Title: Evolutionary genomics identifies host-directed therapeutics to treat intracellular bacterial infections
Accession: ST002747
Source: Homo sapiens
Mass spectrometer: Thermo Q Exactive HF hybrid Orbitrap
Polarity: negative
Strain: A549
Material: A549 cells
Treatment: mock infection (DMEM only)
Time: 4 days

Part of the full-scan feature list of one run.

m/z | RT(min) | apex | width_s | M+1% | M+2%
228.979 | 0.02 | 6.3e5 | 2 | - | -
231.931 | 0.07 | 2.8e5 | 6 | - | -
259.816 | 0.38 | 7.3e5 | 1 | - | -
260.946 | 0.39 | 1.9e5 | 3 | - | -
243.968 | 0.39 | 1.7e5 | 2 | - | -
220.814 | 0.39 | 7.0e5 | 2 | - | -
277.821 | 0.39 | 5.0e5 | 2 | - | -
226.978 | 0.40 | 4.6e5 | 2 | - | -
349.939 | 0.40 | 2.4e5 | 2 | - | -
280.952 | 0.41 | 1.1e6 | 2 | - | -
685.999 | 0.41 | 7.3e5 | 2 | - | -
227.092 | 0.41 | 5.9e5 | 3 | - | -
255.160 | 0.41 | 4.8e5 | 2 | - | -
716.010 | 0.41 | 4.8e5 | 2 | - | -
327.145 | 0.41 | 3.1e5 | 2 | - | -
282.948 | 0.41 | 3.1e5 | 2 | - | -
239.129 | 0.41 | 3.0e5 | 3 | - | -
294.952 | 0.41 | 2.4e5 | 3 | - | -
294.180 | 0.41 | 2.2e5 | 2 | - | -
229.144 | 0.41 | 1.8e5 | 2 | - | -
339.200 | 0.41 | 1.6e6 | 3 | 18 | -
265.148 | 0.41 | 1.5e6 | 3 | - | -
236.096 | 0.41 | 1.4e6 | 2 | - | -
252.073 | 0.41 | 6.5e5 | 4 | - | -
357.055 | 0.41 | 5.0e5 | 3 | - | -
236.078 | 0.41 | 4.8e5 | 2 | - | -
447.134 | 0.41 | 3.9e5 | 2 | - | -
665.356 | 0.41 | 2.8e5 | 1 | - | -
730.026 | 0.41 | 2.2e5 | 1 | - | -
221.082 | 0.41 | 1.9e5 | 2 | - | -
297.153 | 0.42 | 6.8e5 | 3 | - | -
248.080 | 0.42 | 4.6e5 | 2 | - | -
421.942 | 0.42 | 2.6e5 | 2 | - | -
267.074 | 0.42 | 2.6e5 | 2 | - | -
239.067 | 0.43 | 2.6e5 | 6 | - | -
250.145 | 0.43 | 2.6e5 | 4 | - | -
754.996 | 0.44 | 1.2e6 | 2 | - | -
836.999 | 0.44 | 1.2e6 | 1 | - | -
388.984 | 0.44 | 1.0e6 | 1 | - | -
345.155 | 0.44 | 1.0e6 | 2 | - | -
740.981 | 0.44 | 7.1e5 | 1 | - | -
822.984 | 0.44 | 6.2e5 | 2 | - | -
243.062 | 0.44 | 3.6e5 | 3 | - | -
280.236 | 0.44 | 1.7e5 | 4 | - | -
301.789 | 0.44 | 1.3e6 | 2 | - | -
417.322 | 0.44 | 4.0e5 | 3 | - | -
227.128 | 0.44 | 2.3e5 | 5 | - | -
331.140 | 0.46 | 3.6e5 | 5 | - | -
327.145 | 0.46 | 2.8e5 | 3 | - | -
552.165 | 0.46 | 2.1e5 | 2 | - | -
243.160 | 0.46 | 1.8e5 | 3 | - | -
327.233 | 0.46 | 1.8e5 | 41 | - | -
438.171 | 0.47 | 3.8e5 | 3 | - | -
488.169 | 0.47 | 3.2e5 | 3 | - | -
484.176 | 0.47 | 2.1e5 | 2 | - | -
253.144 | 0.47 | 2.1e5 | 6 | - | -
257.103 | 0.47 | 1.8e5 | 4 | - | -
374.176 | 0.48 | 3.6e5 | 3 | - | -
239.092 | 0.48 | 3.4e5 | 4 | - | -
273.967 | 0.48 | 3.3e5 | 2 | - | -
343.140 | 0.48 | 2.1e5 | 4 | - | -
351.218 | 0.48 | 3.1e5 | 4 | - | -
449.240 | 0.48 | 2.6e5 | 3 | 25 | -
359.171 | 0.48 | 2.1e5 | 3 | - | -
283.155 | 0.48 | 1.9e5 | 7 | - | -
221.118 | 0.49 | 4.5e5 | 3 | - | -
431.229 | 0.49 | 2.6e5 | 3 | 31 | -
335.110 | 0.49 | 2.1e5 | 3 | - | -
433.244 | 0.49 | 1.9e5 | 3 | - | -
375.202 | 0.49 | 1.9e5 | 3 | - | -
507.282 | 0.49 | 1.7e5 | 3 | - | -
300.193 | 0.49 | 1.7e5 | 2 | - | -
314.209 | 0.50 | 2.9e5 | 2 | - | -
433.208 | 0.50 | 2.6e5 | 3 | - | -
282.098 | 0.50 | 1.8e5 | 2 | - | -
388.191 | 0.50 | 1.7e5 | 3 | - | -
371.171 | 0.50 | 1.7e5 | 3 | - | -
309.171 | 0.52 | 1.4e6 | 2 | 18 | 6
447.134 | 0.52 | 2.8e5 | 2 | - | -
316.968 | 0.52 | 1.8e5 | 2 | - | -
270.208 | 0.52 | 1.8e5 | 2 | - | -
277.145 | 0.53 | 2.5e5 | 2 | 16 | -
271.192 | 0.53 | 1.7e5 | 3 | - | -
221.154 | 0.53 | 5.6e5 | 2 | 16 | -
236.105 | 0.53 | 8.0e5 | 2 | 11 | -
297.959 | 0.54 | 2.1e5 | 2 | - | -
375.179 | 0.54 | 1.9e5 | 2 | - | -
313.120 | 0.54 | 3.8e5 | 3 | 25 | -
229.181 | 0.54 | 3.1e5 | 3 | - | -
311.187 | 0.55 | 3.6e5 | 2 | 20 | -
223.134 | 0.55 | 2.1e5 | 2 | 17 | -
227.165 | 0.55 | 3.2e5 | 5 | 16 | -
239.129 | 0.56 | 1.4e6 | 3 | 17 | -
429.080 | 0.57 | 1.1e6 | 2 | 26 | 5
249.150 | 0.57 | 4.6e5 | 3 | 21 | -
283.192 | 0.57 | 1.7e5 | 4 | - | -
492.076 | 0.58 | 2.4e5 | 2 | 31 | -
241.144 | 0.59 | 2.0e5 | 4 | - | -
382.959 | 0.59 | 1.8e5 | 2 | - | -
341.985 | 0.60 | 6.3e5 | 2 | - | -
365.118 | 0.60 | 1.9e5 | 3 | 28 | -
243.196 | 0.61 | 5.4e5 | 3 | 17 | -
285.207 | 0.61 | 3.3e5 | 3 | 16 | -
375.242 | 0.61 | 4.5e5 | 2 | 22 | 34
240.160 | 0.61 | 3.0e5 | 3 | - | -
421.268 | 0.61 | 2.2e5 | 3 | - | -
445.187 | 0.62 | 4.1e5 | 5 | - | -
241.181 | 0.62 | 3.1e5 | 6 | - | -
453.259 | 0.62 | 3.0e5 | 2 | 33 | -
301.789 | 0.63 | 1.7e5 | 2 | - | -
275.166 | 0.66 | 3.5e5 | 3 | - | -
359.184 | 0.67 | 1.9e5 | 3 | 20 | -
269.212 | 0.69 | 5.6e5 | 4 | 18 | -
491.193 | 0.69 | 3.2e5 | 2 | 25 | -
475.197 | 0.69 | 2.5e5 | 3 | - | -
489.213 | 0.69 | 3.9e5 | 3 | - | -
508.183 | 0.69 | 3.3e5 | 2 | 20 | -
481.164 | 0.69 | 3.1e5 | 2 | 37 | 31
255.197 | 0.70 | 5.5e5 | 3 | - | -
505.209 | 0.70 | 4.1e5 | 2 | 30 | -
350.126 | 0.70 | 2.4e5 | 3 | - | -
402.006 | 0.70 | 2.0e5 | 3 | - | -
416.022 | 0.70 | 2.9e5 | 3 | - | -
281.213 | 0.72 | 2.5e5 | 3 | - | -
562.958 | 0.74 | 2.2e5 | 4 | 13 | -
311.975 | 0.74 | 3.2e5 | 3 | - | -
489.213 | 0.79 | 6.7e5 | 3 | 29 | 7
475.198 | 0.79 | 4.4e5 | 3 | 30 | -
465.169 | 0.79 | 3.0e5 | 2 | 27 | 30
472.198 | 0.79 | 2.6e5 | 2 | 29 | -
271.228 | 0.82 | 6.6e5 | 3 | - | -
619.290 | 0.83 | 3.8e5 | 3 | 34 | -
393.172 | 0.84 | 2.4e5 | 6 | 24 | -
396.146 | 0.84 | 1.8e5 | 4 | 24 | -
309.174 | 0.84 | 7.1e5 | 4 | - | -
235.170 | 0.86 | 2.3e5 | 3 | - | -
555.274 | 0.90 | 2.0e5 | 3 | 27 | -
321.244 | 0.92 | 2.3e5 | 3 | 27 | -
353.201 | 0.94 | 3.9e5 | 4 | 23 | -
319.228 | 0.94 | 3.1e5 | 7 | 24 | -
434.237 | 0.94 | 2.6e5 | 3 | 27 | -
526.316 | 0.95 | 3.4e5 | 2 | 29 | -
512.300 | 0.95 | 2.6e5 | 2 | 31 | -
479.284 | 0.96 | 6.4e5 | 4 | 31 | -
498.263 | 0.97 | 2.6e5 | 2 | - | -
407.188 | 1.00 | 2.0e5 | 5 | 27 | -
397.227 | 1.01 | 2.2e5 | 4 | 27 | -
321.244 | 1.02 | 1.8e5 | 7 | 27 | -
526.316 | 1.04 | 3.3e5 | 2 | 32 | -
512.300 | 1.04 | 3.3e5 | 2 | 28 | -
474.263 | 1.07 | 2.9e5 | 3 | 33 | -
571.290 | 1.07 | 2.7e5 | 3 | 25 | -
522.284 | 1.08 | 6.4e5 | 4 | - | -
597.305 | 1.08 | 3.8e5 | 4 | 34 | -
662.952 | 1.08 | 2.8e5 | 4 | - | -
554.310 | 1.11 | 3.5e5 | 3 | 29 | -
388.155 | 1.11 | 2.7e5 | 3 | 26 | -
540.295 | 1.11 | 3.7e5 | 2 | 24 | -
354.150 | 1.11 | 1.9e5 | 5 | - | -
538.315 | 1.12 | 1.6e6 | 3 | 27 | -
237.186 | 1.12 | 2.3e5 | 1 | - | -
394.263 | 1.13 | 2.6e5 | 5 | - | -
306.252 | 1.13 | 1.8e5 | 37 | - | -
604.332 | 1.13 | 8.7e5 | 4 | 52 | 43
650.337 | 1.13 | 5.1e5 | 4 | - | -
634.341 | 1.13 | 3.9e5 | 4 | - | -
622.343 | 1.13 | 2.9e5 | 4 | - | -
428.211 | 1.14 | 6.9e5 | 2 | - | -
993.556 | 1.14 | 5.6e5 | 2 | 86 | -
566.315 | 1.14 | 5.1e5 | 2 | - | -
295.228 | 1.14 | 4.5e5 | 5 | - | -
1029.627 | 1.15 | 1.1e6 | 3 | 70 | -
553.271 | 1.15 | 7.7e5 | 4 | 42 | -
301.795 | 1.15 | 7.6e5 | 3 | - | -
450.263 | 1.15 | 6.9e5 | 5 | - | -
817.559 | 1.15 | 6.8e5 | 2 | - | -
670.335 | 1.15 | 5.5e5 | 3 | - | -
643.342 | 1.15 | 3.4e5 | 2 | - | -
608.327 | 1.15 | 1.2e6 | 3 | 37 | -
470.257 | 1.15 | 1.0e6 | 3 | - | -
469.249 | 1.15 | 9.9e5 | 3 | - | -
971.573 | 1.15 | 8.2e5 | 2 | - | -
543.241 | 1.15 | 6.2e5 | 4 | - | -
584.326 | 1.15 | 6.2e5 | 3 | - | -
649.290 | 1.15 | 3.8e5 | 4 | - | -
600.309 | 1.15 | 3.2e5 | 3 | - | -
635.274 | 1.15 | 2.8e5 | 3 | - | -
233.154 | 1.16 | 4.8e5 | 5 | - | -
596.327 | 1.16 | 4.2e5 | 4 | - | -
228.070 | 1.16 | 3.9e5 | 4 | - | -
483.355 | 1.17 | 3.3e5 | 3 | - | -
524.279 | 1.19 | 1.4e6 | 2 | 27 | -
597.305 | 1.19 | 6.2e5 | 4 | - | -
522.284 | 1.19 | 3.3e5 | 3 | - | -
602.347 | 1.21 | 2.7e5 | 3 | 37 | -
299.259 | 1.22 | 3.6e5 | 6 | 28 | -
297.243 | 1.22 | 8.1e5 | 15 | - | -
588.332 | 1.22 | 2.0e5 | 3 | - | -
582.282 | 1.24 | 3.2e5 | 2 | 29 | -
622.373 | 1.24 | 2.3e5 | 3 | 38 | -
623.321 | 1.24 | 2.2e5 | 3 | - | -
509.289 | 1.25 | 8.2e5 | 4 | 29 | 5
564.332 | 1.25 | 2.9e5 | 3 | 27 | -
578.347 | 1.25 | 2.8e5 | 3 | 35 | -
298.247 | 1.25 | 1.8e5 | 9 | - | -
221.154 | 1.26 | 5.5e5 | 4 | 17 | -
388.253 | 1.26 | 5.5e5 | 4 | 24 | 7
337.206 | 1.26 | 2.8e5 | 4 | - | -
476.279 | 1.27 | 3.6e5 | 3 | 23 | -
566.311 | 1.29 | 8.3e5 | 3 | 35 | 8
358.242 | 1.29 | 2.5e5 | 3 | - | -
580.326 | 1.29 | 9.6e5 | 3 | 31 | 9
250.145 | 1.35 | 4.6e5 | 4 | 20 | -
225.186 | 1.36 | 1.1e6 | 4 | 17 | -
634.277 | 1.36 | 3.8e5 | 2 | 30 | -
620.262 | 1.36 | 1.8e5 | 3 | 32 | -
578.347 | 1.36 | 2.5e5 | 5 | 34 | -
564.331 | 1.36 | 2.0e5 | 5 | 40 | -
299.259 | 1.37 | 5.2e5 | 4 | - | -
616.327 | 1.38 | 5.6e5 | 3 | 31 | -
630.342 | 1.39 | 6.0e5 | 3 | 38 | -
1057.555 | 1.42 | 2.5e5 | 2 | 72 | -
586.233 | 1.42 | 2.3e5 | 3 | 40 | -
610.277 | 1.42 | 1.3e6 | 3 | 30 | 7
596.261 | 1.42 | 6.6e5 | 3 | 30 | 9
613.252 | 1.42 | 3.6e5 | 3 | 22 | -
381.232 | 1.42 | 2.9e5 | 3 | - | -
1079.537 | 1.43 | 2.8e5 | 2 | 74 | -
692.280 | 1.43 | 2.3e5 | 3 | 29 | -
678.264 | 1.43 | 2.0e5 | 3 | - | -
301.792 | 1.43 | 1.8e5 | 3 | - | -
606.342 | 1.43 | 3.4e5 | 3 | - | -
592.327 | 1.43 | 2.9e5 | 3 | 40 | -
502.294 | 1.47 | 2.3e5 | 5 | - | -
504.274 | 1.47 | 1.3e6 | 4 | 26 | -
480.310 | 1.47 | 3.0e5 | 3 | - | -
328.231 | 1.47 | 2.0e5 | 3 | 24 | -
537.332 | 1.48 | 3.4e5 | 3 | 26 | -
636.350 | 1.48 | 2.3e5 | 3 | 35 | -
622.335 | 1.48 | 1.9e5 | 3 | 36 | -
649.337 | 1.50 | 1.9e5 | 3 | 31 | -
516.274 | 1.52 | 4.7e5 | 3 | 29 | -
321.211 | 1.53 | 3.6e5 | 4 | 19 | -
526.294 | 1.54 | 3.2e5 | 3 | 36 | -
554.289 | 1.54 | 4.8e5 | 3 | 36 | -
362.291 | 1.57 | 2.0e5 | 5 | - | -
376.307 | 1.57 | 3.8e5 | 5 | - | -
590.347 | 1.61 | 2.4e5 | 3 | 45 | -
604.363 | 1.61 | 2.3e5 | 3 | - | -
251.202 | 1.62 | 1.4e6 | 5 | 16 | -
636.350 | 1.62 | 7.0e5 | 3 | 32 | -
504.274 | 1.62 | 3.4e5 | 3 | 32 | -
480.310 | 1.63 | 1.5e6 | 3 | 26 | -
622.334 | 1.63 | 6.6e5 | 3 | 27 | -
557.321 | 1.63 | 3.1e5 | 3 | 39 | -
1049.680 | 1.63 | 2.0e5 | 2 | 53 | -
704.338 | 1.63 | 1.8e5 | 3 | - | -
537.331 | 1.63 | 1.7e6 | 3 | 30 | 5
608.319 | 1.63 | 2.3e5 | 3 | - | -
530.303 | 1.63 | 2.3e5 | 3 | - | -
299.202 | 1.64 | 4.3e5 | 3 | 27 | -
573.391 | 1.64 | 2.7e5 | 3 | - | -
301.788 | 1.64 | 3.1e5 | 4 | - | -
587.406 | 1.64 | 2.4e5 | 3 | - | -
236.105 | 1.64 | 1.8e5 | 6 | - | -
648.350 | 1.65 | 4.3e5 | 3 | 37 | -
563.347 | 1.66 | 7.3e5 | 4 | 29 | -
506.325 | 1.66 | 6.5e5 | 3 | 32 | -
662.366 | 1.66 | 3.9e5 | 4 | 33 | -
534.282 | 1.67 | 2.8e5 | 3 | 45 | -
681.324 | 1.67 | 2.4e5 | 4 | 43 | -
632.358 | 1.67 | 1.8e5 | 4 | - | -
492.346 | 1.67 | 1.8e5 | 4 | - | -
485.338 | 1.68 | 3.5e5 | 3 | - | -
546.282 | 1.69 | 3.1e5 | 5 | 35 | -
664.421 | 1.69 | 3.0e5 | 3 | 52 | -
530.289 | 1.70 | 1.3e6 | 5 | 26 | 6
560.297 | 1.70 | 2.1e5 | 4 | - | -
239.201 | 1.71 | 5.4e5 | 4 | - | -
582.342 | 1.72 | 9.7e5 | 3 | 29 | 9
568.326 | 1.72 | 8.5e5 | 3 | 29 | 7
489.278 | 1.74 | 8.8e5 | 5 | 31 | -
528.310 | 1.74 | 1.9e5 | 3 | 38 | -
480.273 | 1.78 | 2.7e5 | 3 | 21 | -
329.270 | 1.78 | 2.4e5 | 14 | 25 | -
299.259 | 1.78 | 7.5e5 | 16 | 26 | -
570.391 | 1.78 | 6.0e5 | 4 | 32 | 43
513.369 | 1.78 | 5.3e5 | 3 | 24 | -
586.400 | 1.78 | 3.4e5 | 3 | - | -
655.395 | 1.78 | 3.3e5 | 3 | 39 | -
669.410 | 1.79 | 3.7e5 | 3 | 25 | -
339.290 | 1.79 | 3.4e5 | 5 | 27 | -
590.381 | 1.79 | 1.8e5 | 3 | 39 | -
563.346 | 1.79 | 2.2e5 | 6 | - | -
506.325 | 1.80 | 2.7e5 | 5 | 42 | -
623.417 | 1.82 | 1.8e5 | 4 | 38 | -
662.367 | 1.82 | 1.7e5 | 6 | - | -
632.358 | 1.82 | 4.3e5 | 3 | 28 | -
484.332 | 1.82 | 2.9e5 | 3 | - | -
580.306 | 1.83 | 4.1e5 | 3 | 36 | -
618.342 | 1.83 | 3.5e5 | 3 | 28 | -
560.298 | 1.83 | 2.9e5 | 4 | - | -
309.205 | 1.84 | 3.7e5 | 3 | - | -
391.208 | 1.84 | 2.1e5 | 3 | - | -
467.194 | 1.84 | 1.8e5 | 3 | - | -
559.477 | 1.85 | 2.3e5 | 3 | - | -
505.376 | 1.85 | 2.1e5 | 4 | - | -
221.154 | 1.85 | 2.1e5 | 4 | - | -
385.191 | 1.85 | 2.0e5 | 2 | - | -
473.283 | 1.85 | 1.9e5 | 2 | - | -
301.788 | 1.86 | 3.7e5 | 2 | - | -
464.315 | 1.86 | 3.4e5 | 3 | - | -
358.151 | 1.86 | 2.5e5 | 4 | - | -
463.329 | 1.86 | 2.2e5 | 5 | - | -
546.282 | 1.86 | 2.0e5 | 5 | - | -
344.135 | 1.86 | 2.0e5 | 3 | - | -
561.302 | 1.86 | 1.9e5 | 5 | - | -
301.795 | 1.86 | 2.6e5 | 4 | - | -
298.130 | 1.86 | 2.3e5 | 3 | - | -
620.355 | 1.86 | 2.2e5 | 3 | - | -
521.337 | 1.87 | 2.9e5 | 3 | - | -
606.379 | 1.87 | 2.4e5 | 3 | - | -
598.278 | 1.87 | 2.3e5 | 3 | - | -
236.105 | 1.87 | 2.2e5 | 5 | - | -
292.192 | 1.87 | 1.8e5 | 4 | - | -
612.293 | 1.88 | 5.9e5 | 3 | 36 | -
294.179 | 1.88 | 3.6e5 | 10 | - | -
591.342 | 1.89 | 2.8e5 | 3 | - | -
534.321 | 1.89 | 1.9e5 | 4 | - | -
676.345 | 1.89 | 1.8e5 | 3 | - | -
697.358 | 1.90 | 3.0e5 | 6 | 43 | -
325.275 | 1.90 | 2.6e5 | 4 | - | -
309.173 | 1.90 | 1.8e5 | 12 | - | -
690.360 | 1.91 | 1.8e5 | 5 | - | -
521.261 | 1.92 | 3.7e5 | 4 | - | -
600.290 | 1.92 | 3.1e5 | 4 | - | -
494.242 | 1.92 | 1.8e5 | 5 | - | -
543.341 | 1.92 | 1.7e5 | 3 | - | -
518.287 | 1.92 | 1.3e6 | 4 | 26 | -
466.330 | 1.92 | 6.5e5 | 3 | 35 | -
622.371 | 1.92 | 3.4e5 | 3 | - | -
416.284 | 1.92 | 3.2e5 | 4 | - | -
873.576 | 1.92 | 2.3e5 | 3 | - | -
355.285 | 1.92 | 2.3e5 | 9 | - | -
895.557 | 1.92 | 2.1e5 | 2 | - | -
653.537 | 1.92 | 1.8e5 | 11 | - | -
504.271 | 1.93 | 6.7e5 | 3 | 26 | -
523.352 | 1.93 | 6.0e5 | 3 | 20 | -
784.995 | 1.93 | 5.5e5 | 4 | 25 | -
917.638 | 1.93 | 2.4e5 | 2 | 50 | -
594.273 | 1.93 | 1.8e5 | 1 | - | -
801.985 | 1.94 | 1.2e6 | 4 | 17 | 15
799.011 | 1.94 | 7.5e5 | 4 | - | -
781.996 | 1.94 | 2.9e5 | 3 | - | -
586.275 | 1.94 | 2.5e5 | 3 | - | -
574.277 | 1.95 | 2.9e5 | 3 | - | -
588.293 | 1.96 | 5.8e5 | 3 | 35 | -
283.243 | 1.97 | 7.4e5 | 3 | 21 | -
556.305 | 1.98 | 1.0e6 | 3 | - | -
409.236 | 1.98 | 5.1e5 | 4 | 30 | -
395.220 | 1.98 | 3.4e5 | 4 | - | -
659.509 | 1.98 | 1.8e5 | 3 | - | -
491.239 | 1.98 | 1.8e5 | 3 | - | -
412.211 | 1.98 | 1.7e5 | 3 | - | -
557.308 | 1.99 | 3.7e5 | 3 | - | -
520.303 | 2.00 | 2.1e5 | 4 | 32 | -
564.368 | 2.04 | 3.2e5 | 5 | 42 | -
550.352 | 2.04 | 2.8e5 | 5 | - | -
335.221 | 2.06 | 4.6e5 | 3 | 20 | -
489.278 | 2.06 | 2.6e5 | 3 | 28 | -
354.301 | 2.07 | 2.7e5 | 3 | - | -
417.224 | 2.07 | 2.2e5 | 3 | - | -
585.492 | 2.07 | 2.4e5 | 3 | 44 | -
387.275 | 2.08 | 1.6e6 | 3 | 26 | -
373.260 | 2.08 | 7.9e5 | 3 | 17 | -
363.231 | 2.08 | 4.6e5 | 3 | 19 | 40
466.294 | 2.08 | 3.2e5 | 2 | - | -
549.368 | 2.09 | 1.7e5 | 2 | - | -
552.368 | 2.09 | 8.9e5 | 4 | 36 | 11
481.284 | 2.09 | 2.0e5 | 4 | - | -
492.346 | 2.09 | 1.8e5 | 4 | - | -
566.383 | 2.10 | 1.0e6 | 4 | 34 | -
620.357 | 2.12 | 1.8e5 | 3 | - | -
634.373 | 2.12 | 2.3e5 | 5 | - | -
544.303 | 2.12 | 3.1e5 | 7 | - | -
301.794 | 2.13 | 1.7e5 | 1 | - | -
335.221 | 2.15 | 4.3e5 | 3 | - | -
464.315 | 2.15 | 3.4e5 | 5 | - | -
447.275 | 2.15 | 2.2e5 | 3 | 36 | -
437.246 | 2.15 | 1.9e5 | 3 | 36 | 27
461.291 | 2.16 | 4.2e5 | 3 | - | -
543.297 | 2.17 | 4.7e5 | 3 | - | -
363.231 | 2.17 | 4.3e5 | 3 | 30 | 31
387.275 | 2.18 | 1.5e6 | 4 | 25 | -
373.260 | 2.18 | 5.9e5 | 4 | 23 | 8
529.281 | 2.18 | 2.6e5 | 3 | - | -
534.321 | 2.20 | 2.7e5 | 4 | 30 | -
301.792 | 2.20 | 2.6e5 | 4 | - | -
385.236 | 2.21 | 1.1e6 | 3 | 26 | -
371.220 | 2.21 | 5.1e5 | 3 | 25 | -
